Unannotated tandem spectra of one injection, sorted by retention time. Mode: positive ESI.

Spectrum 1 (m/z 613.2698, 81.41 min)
Ion m/z;rel. int.
596.136;1000
357.081;138
340.010;129
594.677;122
264.274;92
604.675;67
550.706;51
469.544;39
596.838;34
369.152;31

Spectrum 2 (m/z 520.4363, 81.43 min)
Ion m/z;rel. int.
502.599;1000
503.412;373
461.448;41
280.303;37
474.360;34
504.196;28
490.279;26
282.330;23
463.464;23
256.230;20

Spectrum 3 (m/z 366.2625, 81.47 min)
Ion m/z;rel. int.
349.378;1000
348.319;782
309.157;688
340.055;598
321.383;275
307.224;213
325.303;204
152.147;150
194.244;144
225.873;133

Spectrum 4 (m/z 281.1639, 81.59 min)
Ion m/z;rel. int.
150.027;1000
151.028;706
149.023;544
264.240;170
197.835;112
207.948;106
212.975;99
109.102;88
218.252;80
123.104;79

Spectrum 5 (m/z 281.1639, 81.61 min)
Ion m/z;rel. int.
207.188;1000
206.090;395
205.152;180
151.161;103
149.116;100
150.097;99
264.263;86
245.249;26

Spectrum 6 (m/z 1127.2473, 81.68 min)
Ion m/z;rel. int.
1110.200;1000
1109.464;440
1066.884;238
1006.814;135
972.944;110
1065.980;104
641.465;90
1070.014;89
1008.646;85
606.799;77

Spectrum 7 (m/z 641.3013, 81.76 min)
Ion m/z;rel. int.
624.200;1000
267.331;502
340.061;204
622.838;77
524.594;70
621.909;47
249.168;34
585.590;29
597.424;25
578.641;24

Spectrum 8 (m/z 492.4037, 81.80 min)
Ion m/z;rel. int.
447.385;1000
434.363;559
474.434;548
475.465;544
270.331;277
432.189;220
433.468;214
404.355;212
419.212;137
405.429;132

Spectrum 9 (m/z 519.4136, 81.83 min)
Ion m/z;rel. int.
501.500;1000
502.548;571
459.430;270
371.345;269
462.495;259
281.211;215
484.305;202
390.302;168
510.381;159
445.524;145

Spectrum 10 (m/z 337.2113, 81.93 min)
Ion m/z;rel. int.
319.302;1000
235.253;255
320.219;245
125.103;214
249.261;212
281.099;206
278.108;204
277.185;201
296.171;184
315.260;166

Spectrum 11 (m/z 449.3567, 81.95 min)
Ion m/z;rel. int.
141.112;1000
291.165;967
142.106;893
290.168;867
289.168;339
85.068;330
309.182;326
308.192;203
86.082;202
100.135;199

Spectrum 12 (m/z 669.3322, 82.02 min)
Ion m/z;rel. int.
295.278;1000
652.383;745
651.721;436
339.931;384
552.654;359
650.703;166
277.297;161
550.815;98
311.251;70
524.469;69

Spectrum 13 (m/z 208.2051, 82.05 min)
Ion m/z;rel. int.
208.206;1000
208.169;240
207.195;7
208.147;6

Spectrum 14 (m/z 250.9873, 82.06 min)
Ion m/z;rel. int.
241.987;1000
250.987;651
223.976;245
176.052;31

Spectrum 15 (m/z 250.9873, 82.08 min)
Ion m/z;rel. int.
233.077;1000
176.176;173
191.136;170
208.261;156
209.202;136
180.218;108
222.210;80
205.150;56
119.124;55
165.216;53

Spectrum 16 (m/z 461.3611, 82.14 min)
Ion m/z;rel. int.
289.064;1000
303.184;831
141.097;796
155.090;645
99.088;431
85.081;424
307.195;393
321.192;347
149.017;119
443.379;71

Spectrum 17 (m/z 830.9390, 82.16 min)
Ion m/z;rel. int.
830.940;1000
184.073;7

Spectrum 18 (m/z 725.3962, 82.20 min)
Ion m/z;rel. int.
608.803;1000
708.517;348
666.651;347
364.339;299
707.688;237
706.764;184
362.447;162
627.558;112
340.029;104
667.701;86

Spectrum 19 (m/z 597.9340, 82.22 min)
Ion m/z;rel. int.
581.484;1000
537.964;956
579.529;823
540.508;788
580.542;723
563.324;451
469.320;411
555.806;378
552.481;321
519.850;314

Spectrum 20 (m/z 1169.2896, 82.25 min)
Ion m/z;rel. int.
1151.539;1000
1152.400;706
953.300;317
738.421;256
1084.886;251
385.361;203
857.429;187
356.330;184
1095.376;180
685.035;177

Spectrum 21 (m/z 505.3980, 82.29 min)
Ion m/z;rel. int.
487.349;1000
447.301;773
488.305;489
445.305;475
253.319;364
496.876;311
473.189;247
431.708;240
461.534;234
464.285;223

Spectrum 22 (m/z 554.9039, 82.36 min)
Ion m/z;rel. int.
537.799;1000
536.617;257
297.355;81
470.403;59
495.148;59
538.487;58
354.287;46
271.084;28
270.225;28
546.411;25

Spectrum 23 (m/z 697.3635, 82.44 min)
Ion m/z;rel. int.
323.388;1000
680.487;812
340.006;405
679.867;330
305.362;256
311.339;254
580.746;209
639.434;80
637.559;66
678.718;60

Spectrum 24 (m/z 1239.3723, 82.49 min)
Ion m/z;rel. int.
1220.979;1000
1222.688;903
549.684;600
981.767;582
1002.446;507
965.152;502
314.369;440
1221.597;395
1181.745;391
950.035;382

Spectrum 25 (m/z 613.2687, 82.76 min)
Ion m/z;rel. int.
596.382;1000
595.770;604
339.907;185
357.161;171
594.934;127
593.814;82
355.189;71
358.241;66
555.673;64
221.236;59

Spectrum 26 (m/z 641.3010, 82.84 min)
Ion m/z;rel. int.
624.457;1000
267.291;669
623.738;313
340.138;149
249.292;73
524.705;67
583.556;62
622.678;58
439.460;58
581.561;53

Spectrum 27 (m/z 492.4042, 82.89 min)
Ion m/z;rel. int.
447.375;1000
474.371;888
475.579;576
433.370;473
456.409;443
434.376;368
483.994;325
448.259;222
366.402;216
381.406;186

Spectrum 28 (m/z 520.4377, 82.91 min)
Ion m/z;rel. int.
502.571;1000
503.432;444
264.258;180
462.270;60
490.665;45
460.414;45
282.257;41
435.442;39
504.183;37
475.126;27

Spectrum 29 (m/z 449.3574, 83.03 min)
Ion m/z;rel. int.
291.130;1000
141.130;753
290.124;719
142.150;643
289.036;413
309.222;294
308.344;251
100.103;179
431.471;135
391.267;74

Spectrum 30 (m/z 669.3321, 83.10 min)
Ion m/z;rel. int.
652.215;1000
295.186;769
339.949;264
552.568;125
277.292;119
436.070;76
550.890;70
283.279;52
311.325;48
610.320;46

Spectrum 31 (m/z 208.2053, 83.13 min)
Ion m/z;rel. int.
208.205;1000
208.169;243
207.194;5

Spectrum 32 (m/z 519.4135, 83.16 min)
Ion m/z;rel. int.
501.542;1000
502.454;914
461.354;582
459.388;441
371.227;344
492.701;303
267.254;293
280.828;290
432.329;287
239.273;243

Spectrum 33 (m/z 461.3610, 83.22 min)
Ion m/z;rel. int.
289.093;1000
303.078;976
141.077;962
99.058;558
85.096;481
307.180;399
321.256;372
149.031;119
443.295;52
444.512;44

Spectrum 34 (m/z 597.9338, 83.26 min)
Ion m/z;rel. int.
580.550;1000
581.583;823
579.528;512
525.378;399
469.239;361
537.502;264
540.407;247
513.382;218
480.559;216
552.328;195

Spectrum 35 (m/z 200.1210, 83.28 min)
Ion m/z;rel. int.
140.115;1000
183.158;986
98.075;553
154.132;514
158.983;281
103.134;257
172.060;232
142.107;226
167.126;149
136.984;135

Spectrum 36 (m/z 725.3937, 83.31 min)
Ion m/z;rel. int.
608.756;1000
351.377;827
708.257;727
666.555;526
364.401;403
707.082;369
365.325;344
627.664;241
339.989;163
580.729;126

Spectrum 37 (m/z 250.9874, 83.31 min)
Ion m/z;rel. int.
250.987;1000
241.987;784
223.976;190
176.053;31
167.992;16

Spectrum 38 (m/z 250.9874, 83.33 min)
Ion m/z;rel. int.
233.241;1000
191.185;228
123.099;190
175.050;171
149.149;150
176.174;112
209.221;99
191.868;59
218.243;58
161.925;49

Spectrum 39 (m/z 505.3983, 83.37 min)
Ion m/z;rel. int.
488.302;1000
487.272;804
447.221;590
497.205;579
448.280;356
475.832;334
445.268;235
282.862;234
452.009;227
362.084;225

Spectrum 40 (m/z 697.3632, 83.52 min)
Ion m/z;rel. int.
323.308;1000
680.504;667
679.777;514
580.813;230
340.023;176
311.375;156
678.719;153
305.285;148
454.433;44
566.719;42

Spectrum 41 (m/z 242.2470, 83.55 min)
Ion m/z;rel. int.
181.950;1000
143.167;443
101.111;337
196.230;267
224.180;256
182.975;192
225.156;118
200.098;75
202.150;46
157.092;45

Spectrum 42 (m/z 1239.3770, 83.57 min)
Ion m/z;rel. int.
1222.153;1000
1221.242;300
1193.381;160
399.286;120
823.658;89
898.613;82
889.061;53
1189.089;49
403.484;45

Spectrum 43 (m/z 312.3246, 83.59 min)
Ion m/z;rel. int.
294.274;1000
226.953;654
295.269;379
182.946;357
267.220;319
270.210;235
252.219;187
121.029;139
123.167;139
189.245;127

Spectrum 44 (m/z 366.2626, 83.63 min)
Ion m/z;rel. int.
349.354;1000
309.087;910
348.375;817
306.298;380
321.372;246
320.318;206
340.153;187
237.163;180
282.213;164
193.171;163

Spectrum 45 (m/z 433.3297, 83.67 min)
Ion m/z;rel. int.
275.112;1000
289.111;862
141.144;861
127.120;642
293.275;353
307.255;305
149.066;258
322.917;96
320.942;88
416.392;83

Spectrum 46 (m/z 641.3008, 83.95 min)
Ion m/z;rel. int.
624.346;1000
267.201;644
623.547;426
340.087;202
283.299;42
506.220;41
622.023;40
311.158;39
556.320;36
211.159;35

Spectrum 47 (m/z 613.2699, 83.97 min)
Ion m/z;rel. int.
596.201;1000
340.037;332
239.280;330
357.210;227
358.228;202
595.017;160
264.317;104
355.963;94
554.512;93
553.273;81

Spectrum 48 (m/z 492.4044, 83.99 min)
Ion m/z;rel. int.
474.508;1000
492.408;872
447.455;791
432.242;600
434.136;260
475.368;246
208.176;221
381.368;176
457.423;136
362.226;134

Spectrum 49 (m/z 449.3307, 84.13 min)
Ion m/z;rel. int.
290.245;1000
141.141;958
291.233;810
289.187;347
308.192;308
309.328;296
149.165;160
431.461;142
307.321;103
432.408;85

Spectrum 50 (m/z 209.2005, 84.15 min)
Ion m/z;rel. int.
149.063;1000
191.052;715
167.069;454
139.153;73

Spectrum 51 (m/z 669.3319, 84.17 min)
Ion m/z;rel. int.
652.353;1000
295.284;967
340.010;291
552.709;188
650.986;136
277.317;115
609.572;47
550.705;46
660.224;45
283.278;37

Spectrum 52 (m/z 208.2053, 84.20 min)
Ion m/z;rel. int.
208.206;1000
208.169;216
208.100;9
208.146;6
208.237;5

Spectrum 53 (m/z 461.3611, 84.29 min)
Ion m/z;rel. int.
289.134;1000
303.141;865
141.106;836
155.141;728
99.104;516
307.186;388
321.226;286
148.974;179
113.119;88
83.087;80

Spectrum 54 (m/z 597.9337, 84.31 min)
Ion m/z;rel. int.
579.643;1000
581.283;819
540.400;611
580.370;551
561.636;429
538.399;328
575.368;316
564.852;293
468.574;283
562.646;256

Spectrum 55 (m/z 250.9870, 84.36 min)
Ion m/z;rel. int.
241.987;1000
250.987;695
223.977;260

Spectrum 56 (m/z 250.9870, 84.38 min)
Ion m/z;rel. int.
233.145;1000
176.112;218
209.163;151
234.044;105
190.991;95
149.174;88
215.206;80
113.095;78
192.940;76
181.087;40

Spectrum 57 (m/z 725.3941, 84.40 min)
Ion m/z;rel. int.
351.322;1000
666.405;812
608.672;805
708.351;375
364.309;374
707.728;294
365.199;274
627.592;255
706.992;247
361.201;200

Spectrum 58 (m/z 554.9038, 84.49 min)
Ion m/z;rel. int.
537.892;1000
536.698;183
470.413;71
297.336;70
498.489;55
495.576;33
314.224;25
357.425;22
496.480;21
497.287;21

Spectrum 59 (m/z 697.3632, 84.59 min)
Ion m/z;rel. int.
323.392;1000
680.323;755
340.108;337
305.338;229
580.792;173
678.825;157
639.465;88
552.780;72
640.570;72
612.758;60

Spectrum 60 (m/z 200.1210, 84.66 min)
Ion m/z;rel. int.
183.195;1000
140.071;678
159.128;530
115.125;366
100.087;365
160.050;214
167.982;125
155.148;116
71.075;100
167.193;86

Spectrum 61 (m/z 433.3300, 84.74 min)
Ion m/z;rel. int.
275.176;1000
289.144;956
127.156;763
307.245;323
293.239;296
149.120;258
415.376;106
416.379;71
320.996;62
375.181;51

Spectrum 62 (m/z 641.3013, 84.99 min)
Ion m/z;rel. int.
624.303;1000
267.248;484
339.980;156
623.037;77
296.095;51
524.666;47
283.284;38
622.083;34
618.527;32
352.155;31

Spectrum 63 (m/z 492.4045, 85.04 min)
Ion m/z;rel. int.
474.575;1000
447.414;980
475.394;563
456.883;525
484.085;398
433.147;234
271.284;232
396.134;209
434.343;165
307.171;159

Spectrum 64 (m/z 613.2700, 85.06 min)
Ion m/z;rel. int.
596.359;1000
239.278;323
340.000;270
595.655;236
555.373;178
594.782;141
358.120;135
553.366;77
356.043;64
580.260;62

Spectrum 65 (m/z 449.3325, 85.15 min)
Ion m/z;rel. int.
141.166;1000
290.219;939
291.182;759
142.180;710
309.308;451
99.125;354
289.306;302
308.174;199
149.088;104
393.341;75

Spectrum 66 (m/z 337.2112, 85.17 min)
Ion m/z;rel. int.
319.298;1000
245.112;155
291.177;149
209.245;141
320.121;133
277.267;106
113.094;93
292.267;85
167.144;75
241.243;74

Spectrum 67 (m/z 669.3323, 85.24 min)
Ion m/z;rel. int.
652.182;1000
295.272;752
340.034;315
552.844;113
277.292;95
611.495;76
650.958;72
283.227;69
550.803;55
436.058;51

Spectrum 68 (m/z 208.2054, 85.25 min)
Ion m/z;rel. int.
208.206;1000
208.169;238
208.136;9
208.099;6
207.195;6
208.145;5

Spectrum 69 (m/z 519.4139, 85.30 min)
Ion m/z;rel. int.
501.479;1000
461.331;851
502.682;805
435.259;426
458.533;391
459.297;374
511.346;327
283.169;238
384.919;225
503.414;198

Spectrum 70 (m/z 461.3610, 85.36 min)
Ion m/z;rel. int.
289.122;1000
155.105;692
303.223;645
99.088;450
307.221;398
321.270;303
149.125;135
403.220;60
167.135;55
461.366;46

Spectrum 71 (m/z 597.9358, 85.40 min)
Ion m/z;rel. int.
581.528;1000
538.213;260
580.448;255
537.497;253
426.317;236
540.760;207
539.873;190
311.220;185
297.283;161
579.664;141

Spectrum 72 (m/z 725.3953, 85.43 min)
Ion m/z;rel. int.
351.339;1000
608.774;753
666.597;689
707.813;522
708.601;451
364.263;443
627.729;334
365.333;291
340.108;230
706.800;160

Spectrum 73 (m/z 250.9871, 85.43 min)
Ion m/z;rel. int.
241.987;1000
250.987;461
223.976;266
153.070;25
167.994;23
196.965;23

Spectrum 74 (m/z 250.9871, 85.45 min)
Ion m/z;rel. int.
233.201;1000
191.143;317
176.125;230
123.140;141
175.191;93
209.244;71
152.133;61
162.024;35
107.979;34
223.206;26

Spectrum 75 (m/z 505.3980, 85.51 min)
Ion m/z;rel. int.
496.873;1000
487.407;668
393.229;251
445.409;213
419.364;201
488.299;193
255.322;173
467.217;120
312.146;117
221.043;103

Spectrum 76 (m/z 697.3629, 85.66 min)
Ion m/z;rel. int.
323.332;1000
680.379;857
679.671;322
340.071;243
580.729;226
678.824;207
305.322;172
311.367;169
552.644;123
573.583;80

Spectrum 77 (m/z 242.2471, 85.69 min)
Ion m/z;rel. int.
184.224;1000
181.958;572
196.240;387
183.060;245
225.204;205
224.262;183
200.075;67
154.120;65
200.908;51
169.207;40

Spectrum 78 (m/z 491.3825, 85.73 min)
Ion m/z;rel. int.
473.395;1000
474.363;851
482.857;797
432.911;636
333.208;509
435.278;508
463.197;412
379.174;398
464.390;398
455.443;395

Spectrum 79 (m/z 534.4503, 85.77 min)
Ion m/z;rel. int.
474.872;1000
415.859;493
475.872;202
347.925;193
288.910;178
296.330;142
492.885;132
431.854;126
416.859;118
300.910;114

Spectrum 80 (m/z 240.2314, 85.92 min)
Ion m/z;rel. int.
180.201;1000
182.094;982
223.247;907
222.260;708
152.191;216
183.223;214
136.161;145
198.234;119
206.023;87
207.200;83

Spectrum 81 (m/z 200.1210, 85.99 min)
Ion m/z;rel. int.
159.003;1000
183.192;805
137.131;542
159.939;430
154.162;342
158.116;162
176.908;134
80.989;88
165.084;83

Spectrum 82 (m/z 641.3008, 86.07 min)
Ion m/z;rel. int.
624.219;1000
267.242;432
340.079;224
623.016;136
622.161;63
454.476;49
249.288;49
632.824;47
311.383;45
511.605;40

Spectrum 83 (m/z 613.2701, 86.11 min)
Ion m/z;rel. int.
596.066;1000
239.268;302
339.964;246
356.104;131
264.192;111
594.780;87
354.813;72
555.552;70
525.512;67
357.971;59

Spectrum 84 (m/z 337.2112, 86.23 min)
Ion m/z;rel. int.
319.377;1000
277.266;564
95.053;563
320.241;466
320.949;425
239.253;312
223.264;304
150.114;247
291.357;245
205.043;237

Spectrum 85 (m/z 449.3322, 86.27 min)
Ion m/z;rel. int.
290.141;1000
291.105;937
141.090;909
142.188;783
309.259;428
289.178;401
99.052;334
308.237;279
431.393;117
391.426;65

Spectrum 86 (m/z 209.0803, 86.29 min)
Ion m/z;rel. int.
190.992;1000
149.038;957
166.986;571
182.181;92
139.150;76
168.052;22

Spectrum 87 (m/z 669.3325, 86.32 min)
Ion m/z;rel. int.
295.252;1000
652.255;908
651.413;338
340.022;279
552.633;198
550.849;130
435.971;102
283.292;89
609.202;79
311.377;75

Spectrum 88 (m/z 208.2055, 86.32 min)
Ion m/z;rel. int.
208.206;1000
100.112;7

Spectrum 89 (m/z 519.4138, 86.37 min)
Ion m/z;rel. int.
501.524;1000
461.311;174
275.200;114
477.292;110
391.380;84
333.273;80
435.184;80
459.202;78
480.943;74
510.782;69

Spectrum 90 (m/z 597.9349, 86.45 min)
Ion m/z;rel. int.
581.447;1000
537.936;813
580.595;756
579.733;668
513.246;354
539.225;344
337.207;249
469.262;247
554.525;229
371.266;224

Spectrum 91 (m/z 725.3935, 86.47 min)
Ion m/z;rel. int.
351.416;1000
708.463;732
608.873;617
340.000;423
666.664;384
707.677;367
627.595;294
365.331;280
364.335;240
333.266;219

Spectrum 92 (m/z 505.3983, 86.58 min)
Ion m/z;rel. int.
496.989;1000
487.425;994
446.341;728
445.255;720
447.285;662
345.344;328
285.773;310
209.166;305
155.163;211
448.345;201

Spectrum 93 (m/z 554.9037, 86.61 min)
Ion m/z;rel. int.
537.837;1000
536.670;169
470.429;99
538.485;88
469.444;39
497.393;33
270.332;32
472.508;25
494.432;22
519.923;22

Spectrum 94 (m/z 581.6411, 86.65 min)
Ion m/z;rel. int.
562.670;1000
563.671;949
564.648;296
296.329;221
324.390;221
525.184;141
301.270;133
325.396;130

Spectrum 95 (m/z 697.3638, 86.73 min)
Ion m/z;rel. int.
323.276;1000
680.166;854
340.010;314
305.354;144
580.708;109
678.791;99
573.552;90
561.438;77
638.694;65
639.429;58

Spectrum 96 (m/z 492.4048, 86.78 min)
Ion m/z;rel. int.
475.391;1000
434.434;624
432.152;395
357.275;373
270.317;370
484.105;369
433.170;342
407.360;324
367.709;283
224.076;245

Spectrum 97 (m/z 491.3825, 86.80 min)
Ion m/z;rel. int.
473.423;1000
483.011;993
474.281;942
379.251;539
270.273;524
406.032;406
434.479;380
483.770;349
403.140;345
435.326;322

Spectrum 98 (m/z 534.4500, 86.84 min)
Ion m/z;rel. int.
474.871;1000
415.859;652
475.872;270
347.921;191
288.909;181
322.911;125
492.879;119
300.911;117
416.859;109
296.329;107

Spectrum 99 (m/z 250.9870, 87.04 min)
Ion m/z;rel. int.
250.987;1000
241.987;741
223.976;168
176.052;29
167.994;24

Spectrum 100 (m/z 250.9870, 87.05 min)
Ion m/z;rel. int.
233.184;1000
234.266;190
205.192;162
191.072;148
209.230;142
215.179;110
121.104;106
108.094;101
149.173;87
101.117;85

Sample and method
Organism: Homo sapiens
Acquired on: LTQ Orbitrap Velos
This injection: time: 0 h; material: primary human microvascular endothelial cells; extract: MPLEx chloroform phase (lipids); treatment: mock infection; method: lipidomics, positive mode, HSS T3 column, LTQ Orbitrap Velos
Dataset: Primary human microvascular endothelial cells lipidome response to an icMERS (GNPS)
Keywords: omics, lipidomics, MERS-CoV
